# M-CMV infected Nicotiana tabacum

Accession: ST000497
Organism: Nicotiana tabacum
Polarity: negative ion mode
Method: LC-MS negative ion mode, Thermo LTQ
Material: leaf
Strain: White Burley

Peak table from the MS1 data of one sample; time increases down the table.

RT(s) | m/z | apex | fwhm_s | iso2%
350 | 608.9 | 1.5e3 | 4 | -
351 | 393.0 | 5.3e3 | 20 | -
351 | 734.7 | 4.0e3 | 3 | -
351 | 670.9 | 3.3e3 | 2 | -
351 | 408.3 | 3.0e3 | 5 | -
351 | 805.9 | 2.4e3 | 6 | -
351 | 377.3 | 2.4e3 | 4 | -
351 | 188.2 | 2.1e3 | 11 | -
351 | 482.4 | 1.4e3 | 3 | -
351 | 154.1 | 1.4e3 | 4 | -
351 | 410.1 | 1.3e3 | 3 | -
351 | 397.0 | 4.9e3 | 6 | -
351 | 690.4 | 4.3e3 | 10 | -
351 | 671.6 | 4.2e3 | 3 | -
351 | 802.8 | 4.1e3 | 4 | -
351 | 891.6 | 1.3e3 | 4 | -
351 | 209.2 | 7.7e2 | 3 | -
352 | 917.0 | 4.9e3 | 3 | -
352 | 787.9 | 4.3e3 | 6 | -
352 | 828.5 | 4.0e3 | 3 | -
352 | 389.1 | 3.6e3 | 9 | -
352 | 326.5 | 3.1e3 | 7 | -
352 | 663.7 | 2.8e3 | 5 | -
352 | 657.3 | 2.0e3 | 4 | -
352 | 208.2 | 1.2e3 | 5 | -
352 | 788.7 | 5.3e3 | 4 | -
352 | 397.6 | 4.5e3 | 8 | -
352 | 125.0 | 3.5e3 | 19 | -
352 | 877.4 | 3.1e3 | 3 | -
352 | 633.8 | 3.1e3 | 5 | -
352 | 563.6 | 2.9e3 | 6 | -
352 | 169.2 | 2.7e3 | 5 | -
352 | 682.0 | 2.5e3 | 4 | -
352 | 425.5 | 2.4e3 | 4 | -
352 | 368.7 | 2.1e3 | 5 | -
352 | 956.8 | 2.0e3 | 3 | -
352 | 291.4 | 1.5e3 | 3 | -
352 | 961.8 | 1.2e3 | 4 | -
352 | 220.3 | 1.2e3 | 9 | -
352 | 701.6 | 3.8e3 | 7 | -
352 | 683.6 | 3.2e3 | 4 | -
352 | 465.7 | 3.1e3 | 3 | -
352 | 711.6 | 3.1e3 | 8 | -
352 | 189.1 | 2.6e3 | 21 | -
352 | 696.2 | 2.5e3 | 4 | -
352 | 741.6 | 2.0e3 | 6 | -
352 | 699.7 | 1.6e3 | 3 | -
352 | 613.5 | 1.6e3 | 3 | -
352 | 681.0 | 1.5e3 | 5 | -
352 | 841.9 | 1.4e3 | 5 | -
352 | 902.9 | 1.4e3 | 6 | -
353 | 767.5 | 3.8e3 | 9 | -
353 | 150.2 | 2.9e3 | 3 | -
353 | 668.6 | 2.7e3 | 6 | -
353 | 655.2 | 2.5e3 | 5 | -
353 | 271.3 | 2.1e3 | 9 | -
353 | 782.7 | 2.1e3 | 3 | -
353 | 265.3 | 1.8e3 | 4 | -
353 | 508.6 | 1.8e3 | 3 | -
353 | 514.3 | 1.7e3 | 4 | -
353 | 203.1 | 1.5e3 | 7 | -
353 | 587.8 | 1.5e3 | 6 | -
353 | 933.5 | 1.5e3 | 3 | -
353 | 976.0 | 1.2e3 | 3 | -
353 | 755.3 | 1.2e3 | 8 | -
353 | 955.4 | 1.1e3 | 4 | -
353 | 210.1 | 1.1e3 | 4 | -
353 | 176.2 | 8.1e2 | 3 | -
353 | 505.5 | 4.0e3 | 9 | -
353 | 655.6 | 2.0e3 | 9 | -
353 | 695.3 | 1.9e3 | 3 | -
353 | 90.1 | 1.8e3 | 6 | -
353 | 958.4 | 1.6e3 | 5 | -
353 | 770.4 | 1.5e3 | 5 | -
353 | 487.6 | 1.2e3 | 5 | -
354 | 665.9 | 5.5e3 | 5 | -
354 | 465.3 | 2.8e3 | 4 | -
354 | 842.6 | 2.8e3 | 4 | -
354 | 827.6 | 2.0e3 | 9 | -
354 | 439.6 | 1.3e3 | 6 | -
354 | 595.4 | 3.4e3 | 21 | -
354 | 128.0 | 3.3e3 | 7 | -
354 | 464.5 | 3.0e3 | 3 | -
354 | 810.7 | 2.9e3 | 10 | -
354 | 148.1 | 2.5e3 | 8 | -
354 | 956.1 | 2.3e3 | 5 | -
354 | 943.4 | 2.1e3 | 6 | -
354 | 653.2 | 2.1e3 | 3 | -
354 | 801.6 | 1.7e3 | 3 | -
354 | 466.6 | 1.4e3 | 10 | -
354 | 338.6 | 1.1e3 | 5 | -
354 | 951.5 | 9.4e2 | 3 | -
355 | 369.5 | 4.2e3 | 5 | -
355 | 372.6 | 3.4e3 | 4 | -
355 | 877.7 | 1.7e3 | 16 | -
355 | 671.8 | 1.6e3 | 3 | -
355 | 864.4 | 1.5e3 | 10 | -
355 | 278.4 | 1.5e3 | 6 | -
355 | 413.5 | 1.4e3 | 6 | -
355 | 891.1 | 1.4e3 | 4 | -
355 | 156.2 | 1.2e3 | 8 | -
355 | 534.8 | 1.7e3 | 10 | -
355 | 806.8 | 1.4e3 | 4 | -
355 | 212.1 | 1.4e3 | 3 | -
355 | 610.9 | 1.4e3 | 4 | -
355 | 496.5 | 1.3e3 | 10 | -
355 | 340.6 | 1.2e3 | 8 | -
355 | 923.9 | 1.0e3 | 3 | -
356 | 769.4 | 2.6e3 | 10 | -
356 | 554.8 | 2.5e3 | 2 | -
356 | 465.7 | 2.3e3 | 11 | -
356 | 810.0 | 1.9e3 | 7 | -
356 | 934.2 | 1.7e3 | 6 | -
356 | 689.0 | 1.2e3 | 4 | -
356 | 855.0 | 1.2e3 | 3 | -
356 | 245.2 | 9.0e2 | 4 | -
356 | 555.6 | 5.5e3 | 3 | -
356 | 353.3 | 4.9e3 | 3 | -
356 | 330.2 | 2.8e3 | 2 | -
356 | 250.5 | 2.1e3 | 11 | -
356 | 313.3 | 1.7e3 | 3 | -
356 | 528.6 | 1.6e3 | 9 | -
356 | 699.3 | 1.4e3 | 6 | -
356 | 286.4 | 1.4e3 | 2 | -
356 | 386.7 | 1.2e3 | 10 | -
356 | 237.1 | 1.2e3 | 7 | -
356 | 816.8 | 1.0e3 | 7 | -
356 | 846.8 | 4.7e3 | 6 | -
356 | 494.6 | 3.8e3 | 2 | -
356 | 683.7 | 2.9e3 | 7 | -
356 | 706.4 | 1.5e3 | 4 | -
356 | 654.5 | 1.5e3 | 4 | -
356 | 264.5 | 1.3e3 | 11 | -
356 | 689.9 | 1.1e3 | 3 | -
356 | 915.7 | 9.4e2 | 5 | -
356 | 428.0 | 7.2e2 | 5 | -
357 | 182.1 | 2.0e3 | 16 | -
357 | 132.1 | 1.9e3 | 19 | -
357 | 919.5 | 1.2e3 | 9 | -
357 | 321.3 | 1.2e3 | 6 | -
357 | 684.6 | 2.8e3 | 4 | -
357 | 98.1 | 2.5e3 | 10 | -
357 | 464.9 | 1.9e3 | 4 | -
357 | 922.2 | 1.4e3 | 5 | -
357 | 235.2 | 1.2e3 | 14 | -
357 | 508.7 | 1.1e3 | 4 | -
358 | 392.6 | 4.1e3 | 4 | -
358 | 789.0 | 2.8e3 | 8 | -
358 | 936.9 | 2.3e3 | 6 | -
358 | 599.6 | 2.0e3 | 6 | -
358 | 298.4 | 2.0e3 | 9 | -
358 | 931.9 | 1.7e3 | 3 | -
358 | 901.6 | 1.4e3 | 12 | -
358 | 695.0 | 1.3e3 | 5 | -
358 | 699.7 | 1.2e3 | 10 | -
358 | 491.5 | 1.2e3 | 2 | -
358 | 296.7 | 1.1e3 | 4 | -
358 | 891.8 | 9.5e2 | 4 | -
358 | 859.5 | 5.2e3 | 17 | -
358 | 659.0 | 2.4e3 | 4 | -
358 | 575.5 | 2.1e3 | 5 | -
358 | 885.5 | 1.7e3 | 9 | -
358 | 890.4 | 1.6e3 | 8 | -
358 | 945.7 | 1.5e3 | 9 | -
358 | 726.7 | 1.4e3 | 15 | -
358 | 606.7 | 1.2e3 | 4 | -
358 | 757.7 | 1.0e3 | 2 | -
359 | 665.5 | 2.7e3 | 7 | -
359 | 952.6 | 1.3e3 | 3 | -
359 | 795.7 | 1.2e3 | 10 | -
359 | 776.8 | 2.5e3 | 10 | -
359 | 425.5 | 2.4e3 | 6 | -
359 | 452.6 | 1.1e3 | 2 | -
359 | 755.7 | 8.6e2 | 4 | -
360 | 886.5 | 4.9e3 | 9 | -
360 | 596.4 | 2.8e3 | 5 | -
360 | 174.0 | 2.2e3 | 21 | -
360 | 678.0 | 1.8e3 | 3 | -
360 | 733.8 | 1.7e3 | 5 | -
360 | 967.8 | 1.4e3 | 4 | -
360 | 453.6 | 1.4e3 | 5 | -
360 | 210.2 | 1.2e3 | 6 | -
360 | 923.2 | 1.2e3 | 3 | -
360 | 514.4 | 1.1e3 | 5 | -
360 | 878.6 | 9.8e2 | 3 | -
360 | 233.2 | 9.6e2 | 4 | -
360 | 278.5 | 8.8e2 | 4 | -
360 | 358.7 | 4.7e3 | 4 | -
360 | 279.4 | 4.5e3 | 3 | -
360 | 315.1 | 3.5e3 | 2 | -
360 | 384.6 | 2.8e3 | 4 | -
360 | 849.5 | 2.8e3 | 19 | -
360 | 817.5 | 2.0e3 | 5 | -
360 | 944.5 | 1.9e3 | 4 | -
360 | 498.5 | 1.8e3 | 2 | -
360 | 608.8 | 1.7e3 | 8 | -
360 | 809.9 | 1.5e3 | 5 | -
360 | 769.6 | 1.4e3 | 5 | -
360 | 707.0 | 1.4e3 | 3 | -
360 | 708.9 | 1.3e3 | 5 | -
